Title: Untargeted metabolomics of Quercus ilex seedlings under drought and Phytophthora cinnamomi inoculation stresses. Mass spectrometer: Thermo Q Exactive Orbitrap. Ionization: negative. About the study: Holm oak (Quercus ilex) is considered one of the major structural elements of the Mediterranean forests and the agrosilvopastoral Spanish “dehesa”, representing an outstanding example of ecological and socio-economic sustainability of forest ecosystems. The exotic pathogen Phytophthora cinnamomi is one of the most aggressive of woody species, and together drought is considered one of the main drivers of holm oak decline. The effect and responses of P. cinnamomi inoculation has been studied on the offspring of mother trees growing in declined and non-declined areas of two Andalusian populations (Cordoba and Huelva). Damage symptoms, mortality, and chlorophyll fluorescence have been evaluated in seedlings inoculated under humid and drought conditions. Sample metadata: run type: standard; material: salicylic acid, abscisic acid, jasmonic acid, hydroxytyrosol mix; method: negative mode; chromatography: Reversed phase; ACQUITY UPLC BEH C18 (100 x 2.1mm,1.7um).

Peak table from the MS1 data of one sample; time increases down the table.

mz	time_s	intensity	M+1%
318.853	175	9.0e4	-
102.933	176	1.4e5	-
173.082	176	8.2e4	-
75.009	177	5.7e5	-
197.963	177	1.7e5	-
241.913	177	9.4e4	-
191.932	177	9.6e4	-
215.868	178	8.2e4	-
194.067	178	8.0e4	-
203.056	179	4.4e5	-
110.025	179	9.0e4	-
103.920	180	8.8e4	-
257.819	180	7.6e4	-
129.936	181	9.9e4	-
100.004	181	8.0e4	-
102.957	182	6.6e5	-
187.061	182	4.6e5	-
128.035	182	8.5e4	-
102.933	183	1.4e5	-
456.846	183	1.0e5	-
113.015	183	8.5e4	-
208.931	183	7.8e4	-
112.421	184	6.1e5	-
164.947	184	1.8e5	-
153.047	184	1.6e5	-
154.974	184	9.7e4	-
347.960	185	2.0e5	-
433.953	185	1.1e5	-
235.978	185	9.4e4	-
521.879	185	7.7e4	-
134.865	185	8.3e5	-
303.943	185	6.6e5	-
251.032	185	6.3e5	-
267.048	185	6.0e5	12
136.863	185	4.7e5	-
252.980	185	4.2e5	-
365.965	185	3.0e5	-
112.946	185	2.9e5	-
371.931	185	2.6e5	-
260.988	185	1.9e5	-
287.949	185	1.9e5	-
360.029	185	1.8e5	-
423.902	185	1.5e5	-
417.936	185	1.3e5	-
295.982	185	1.3e5	-
96.521	185	9.2e4	-
113.555	186	9.4e5	-
112.420	186	9.4e5	-
307.118	186	4.2e5	31
191.029	186	4.1e5	-
199.061	186	3.7e5	-
221.043	186	3.2e5	-
401.920	186	2.8e5	-
149.024	186	2.6e5	-
122.037	186	2.4e5	-
152.165	186	2.1e5	-
153.954	186	2.1e5	-
277.920	186	2.0e5	-
349.949	186	1.9e5	-
96.520	186	1.5e5	-
315.104	186	1.5e5	-
439.918	186	1.2e5	-
96.966	187	3.8e5	-
278.898	187	2.8e5	-
326.975	187	1.0e5	-
321.009	187	1.0e5	-
173.045	187	8.2e4	-
89.024	188	1.1e6	6
129.056	188	2.1e5	-
290.903	188	7.8e4	-
222.950	189	8.3e4	-
195.810	190	2.4e5	-
273.827	190	1.1e5	-
367.816	190	7.8e4	-
136.909	190	1.4e5	-
243.896	190	9.7e4	-
341.816	190	9.5e4	-
331.822	190	7.5e4	-
113.556	191	5.6e5	-
183.066	191	4.7e5	-
113.984	191	9.6e4	-
112.947	192	2.8e5	-
112.417	192	1.4e5	-
297.058	192	1.1e5	-
181.947	193	1.6e5	-
194.067	193	8.1e4	-
112.420	194	5.5e5	-
391.840	194	8.9e4	-
343.905	194	8.9e4	-
174.887	194	8.7e4	-
102.933	194	1.3e5	-
112.970	194	1.2e5	-
384.840	194	7.8e4	-
441.822	195	1.0e5	-
289.878	195	7.9e4	-
91.460	196	1.2e5	-
297.038	197	8.6e4	-
99.009	198	1.6e5	-
113.024	198	2.9e5	-
75.009	199	6.6e5	-
199.061	199	5.9e5	-
113.553	200	3.0e5	-
112.966	200	8.8e4	-
305.102	200	8.6e4	-
136.917	202	1.0e5	-
169.050	203	8.4e4	-
257.819	203	8.0e4	-
117.936	203	7.7e4	-
75.009	204	5.3e5	-
112.424	204	1.1e5	-
173.082	204	7.7e4	-
113.011	207	1.5e5	-
99.009	207	1.5e5	-
112.427	207	1.1e5	-
113.554	207	6.2e5	-
112.421	207	5.8e5	-
185.082	207	7.7e4	-
197.082	208	1.6e5	-
113.547	208	9.8e4	-
433.815	209	7.5e4	-
97.422	210	1.2e5	-
255.822	210	8.0e4	-
112.420	211	8.6e5	-
113.555	211	8.6e5	-
113.006	211	9.8e4	-
463.804	211	9.1e4	-
307.883	211	8.7e4	-
113.019	211	7.9e4	-
89.024	211	9.7e5	-
153.019	211	3.4e5	-
130.984	211	8.3e4	-
103.004	211	7.6e4	-
75.009	212	6.0e5	-
112.954	212	8.8e4	-
112.849	212	8.6e4	-
113.001	213	1.3e5	-
113.551	213	8.0e4	-
96.960	214	1.1e6	-
91.460	214	1.2e5	-
127.040	214	1.0e5	-
164.944	214	1.0e5	-
365.827	215	7.7e4	-
193.035	215	1.3e5	-
157.050	215	9.4e4	-
275.824	216	1.2e5	-
112.998	217	2.1e5	-
112.970	217	1.3e5	-
145.941	218	8.5e4	-
156.925	219	5.8e5	-
305.816	219	9.1e4	-
111.009	220	1.1e5	-
163.040	220	7.8e4	-
274.887	220	2.8e5	-
113.984	220	1.0e5	-
155.865	221	9.3e4	-
92.025	221	8.3e4	-
197.045	222	1.7e5	-
112.959	222	1.4e5	-
113.547	222	8.9e4	-
112.429	222	8.1e4	-
187.942	223	9.7e4	-
96.960	224	9.7e5	-
138.987	224	7.8e4	-
191.932	224	9.5e4	-
112.420	225	7.8e5	-
211.061	225	1.8e5	-
451.820	225	8.1e4	-
113.555	226	7.8e5	-
96.520	226	1.1e5	-
163.025	226	7.5e4	-
87.009	227	6.4e5	-
187.061	227	1.1e5	-
113.014	228	1.3e5	-
112.405	228	9.8e4	-
113.024	228	3.6e5	-
96.966	228	3.0e5	-
119.907	228	8.7e4	-
271.929	229	7.7e4	-
404.874	230	1.3e5	-
194.967	231	8.2e4	-
96.960	232	9.7e5	-
203.056	233	1.1e5	-
427.848	233	1.1e5	-
316.905	233	9.0e4	-
113.011	233	1.6e5	-
173.082	233	7.9e4	-
113.024	235	3.7e5	-
233.882	235	8.0e4	-
241.882	236	8.0e4	-
341.850	237	1.8e5	-
216.898	237	1.4e5	-
94.925	237	9.5e4	-
154.933	237	9.1e4	-
112.424	237	8.5e4	-
103.920	237	8.3e4	-
138.860	237	7.7e4	-
89.024	238	1.0e6	-
96.960	238	9.9e5	-
148.061	238	3.1e5	-
210.884	238	2.3e5	-
